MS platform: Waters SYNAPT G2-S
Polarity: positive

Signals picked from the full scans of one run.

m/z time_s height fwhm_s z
330.137 208 5.2e3 25 -
163.076 208 3.1e3 15 -
309.131 208 2.6e3 23 -
451.193 208 2.4e3 15 -
117.071 208 2.3e3 15 -
332.243 213 1.3e4 16 -
225.110 213 8.0e3 16 -
411.199 213 7.4e3 16 -
130.051 213 6.8e3 16 -
462.233 213 5.8e3 28 -
129.067 213 3.7e3 16 -
147.078 213 2.9e3 13 -
407.097 213 2.1e3 25 -
385.147 216 1.6e4 16 1
115.055 216 9.4e3 16 -
209.117 216 3.3e3 23 -
302.196 221 1.5e4 13 1
267.121 221 7.1e3 25 1
328.212 221 4.2e3 20 -
359.131 221 3.5e3 16 -
130.066 221 2.9e3 13 -
207.102 225 2.7e3 20 -
483.147 229 1.4e4 25 1
383.131 229 1.3e4 15 1
449.141 229 1.0e4 20 -
273.076 229 7.7e3 36 -
118.066 229 6.2e3 15 -
269.136 229 3.9e3 25 -
497.126 229 3.0e3 20 -
263.090 229 2.7e3 15 -
425.144 233 8.4e3 16 1
185.115 233 6.2e3 16 -
481.131 233 4.9e3 16 1
369.152 233 4.7e3 20 -
407.133 233 3.8e3 16 -
233.118 233 3.7e3 16 -
251.126 233 3.2e3 16 -
443.155 233 3.0e3 16 -
249.112 233 2.4e3 32 -
423.127 233 2.4e3 16 1
199.181 236 4.3e3 28 -
191.144 236 2.6e3 32 -
354.226 236 2.6e3 20 -
265.105 245 6.2e3 33 -
113.964 245 3.0e3 246 -
358.223 245 2.8e3 16 -
471.183 245 1.9e3 16 -
227.059 249 4.6e3 12 -
211.094 249 3.7e3 12 -
161.060 249 3.4e3 33 -
130.066 257 9.8e4 16 -
409.147 257 2.6e3 23 -
293.147 261 3.4e5 15 1
271.165 261 1.7e5 12 1
130.050 261 3.3e4 12 -
254.139 261 2.0e4 12 -
129.066 261 1.8e4 15 -
147.077 261 1.8e4 12 -
125.097 261 1.2e4 15 -
309.120 261 1.0e4 15 -
328.212 261 9.7e3 16 1
303.196 261 8.1e3 25 -
285.185 261 8.0e3 20 -
315.129 261 8.0e3 20 -
267.120 261 6.8e3 20 -
253.155 261 5.5e3 15 -
276.121 261 3.8e3 12 -
265.122 261 2.8e3 16 -
369.152 264 8.0e5 12 1
311.149 264 7.9e4 20 1
429.173 264 3.6e4 12 -
385.124 264 2.8e4 12 1
135.117 264 2.2e4 12 -
265.143 264 2.0e4 20 -
193.062 264 1.8e4 8 -
107.086 264 1.5e4 15 -
184.057 264 1.3e4 36 -
193.121 264 1.2e4 15 -
153.128 264 1.1e4 16 -
400.081 264 1.1e4 16 -
391.134 264 1.0e4 16 1
247.133 264 1.0e4 12 -
283.154 264 9.4e3 32 -
275.128 264 7.9e3 20 -
272.073 264 5.9e3 32 -
401.087 264 4.8e3 28 -
431.122 264 4.5e3 15 -
249.149 264 3.9e3 25 -
445.147 264 3.8e3 20 -
231.138 264 3.8e3 25 -
257.117 264 3.6e3 28 -
118.066 264 3.5e3 12 -
172.976 264 3.4e3 15 -
105.070 264 3.2e3 15 -
149.133 264 3.1e3 16 -
310.086 264 2.9e3 35 -
301.163 264 2.8e3 20 -
123.081 264 2.7e3 20 -
253.141 264 2.6e3 33 -
202.068 264 2.6e3 16 -
223.133 264 2.5e3 12 -
219.139 264 2.3e3 12 -
449.142 269 2.5e3 20 -
293.139 277 8.7e3 16 -
286.201 277 6.2e3 28 1
193.564 277 2.8e3 32 -
328.212 281 4.9e3 20 -
333.130 281 3.9e3 16 -
330.227 292 3.4e4 15 -
369.152 297 1.8e4 16 1
449.178 297 7.7e3 23 -
180.102 297 6.1e3 16 1
209.117 297 4.2e3 16 -
137.988 297 3.7e3 221 -
195.912 297 3.3e3 89 -
501.099 297 2.7e3 20 -
151.076 297 2.5e3 20 -
267.120 301 3.2e4 16 1
303.087 301 1.0e4 20 1
305.186 301 5.9e3 36 -
477.247 301 5.5e3 23 -
203.107 301 2.7e3 13 -
473.239 309 4.0e3 20 -
195.066 309 3.5e3 20 -
286.202 313 1.2e6 12 1
227.128 313 3.7e4 12 1
308.184 313 5.2e3 15 1
249.109 313 4.9e3 24 -
429.173 313 2.2e3 12 -
297.167 317 3.1e3 16 -
345.179 317 1.9e3 28 -
281.118 320 8.4e3 16 -
263.106 320 2.4e3 16 -
463.157 325 4.3e4 13 -
151.076 325 1.7e4 13 -
247.133 325 6.9e3 13 -
363.106 325 6.4e3 20 -
299.128 325 5.0e3 28 -
330.227 325 3.9e3 24 -
229.122 325 2.4e3 16 -
133.065 325 2.3e3 23 -
497.141 328 1.0e4 20 1
163.076 333 3.3e3 16 -
223.096 333 1.9e3 40 -
286.201 341 1.7e4 12 1
305.186 341 7.3e3 23 1
371.167 341 7.2e3 20 -
327.168 341 2.3e3 12 -
247.096 345 6.8e3 25 -
328.212 345 4.9e3 28 1
125.097 345 4.2e3 16 -
130.051 345 3.2e3 16 -
267.122 348 3.1e4 32 -
207.102 348 6.7e3 15 -
249.111 348 4.9e3 15 -
369.152 348 2.5e3 28 1
239.090 348 2.0e3 15 -
387.161 348 1.9e3 20 -
189.091 348 1.9e3 15 -
303.196 353 1.5e5 33 -
285.185 353 1.0e5 20 -
239.180 353 4.3e4 41 -
159.117 353 8.6e3 17 -
245.154 353 7.8e3 25 -
298.201 353 6.5e3 13 -
117.070 353 5.6e3 17 -
143.086 353 5.4e3 20 -
128.063 353 5.4e3 17 -
157.102 353 4.7e3 17 -
141.070 353 4.5e3 17 -
129.069 353 3.7e3 20 -
211.148 353 3.5e3 28 -
183.117 353 3.4e3 20 -
229.122 353 3.3e3 20 -
115.055 353 2.6e3 17 -
155.086 353 2.6e3 22 -
349.237 353 2.4e3 36 1
185.133 353 2.2e3 17 -
203.107 353 2.2e3 20 -
165.070 353 2.0e3 13 -
330.228 357 9.3e4 17 1
565.261 357 2.4e4 13 1
469.204 357 2.2e4 22 -
180.102 357 1.1e4 17 1
295.206 357 1.1e4 25 -
411.162 357 8.3e3 17 -
341.120 357 3.4e3 24 -
283.206 357 3.4e3 25 -
463.157 357 3.3e3 17 -
247.133 357 3.3e3 17 -
235.170 357 3.0e3 17 -
489.248 357 3.0e3 20 -
201.128 357 2.4e3 17 -
467.189 357 2.2e3 20 -
278.175 362 1.0e5 29 -
372.238 362 8.2e3 17 1
435.199 362 6.2e3 25 -
533.236 362 5.7e3 22 -
165.091 362 3.8e3 22 -
201.164 362 3.3e3 17 -
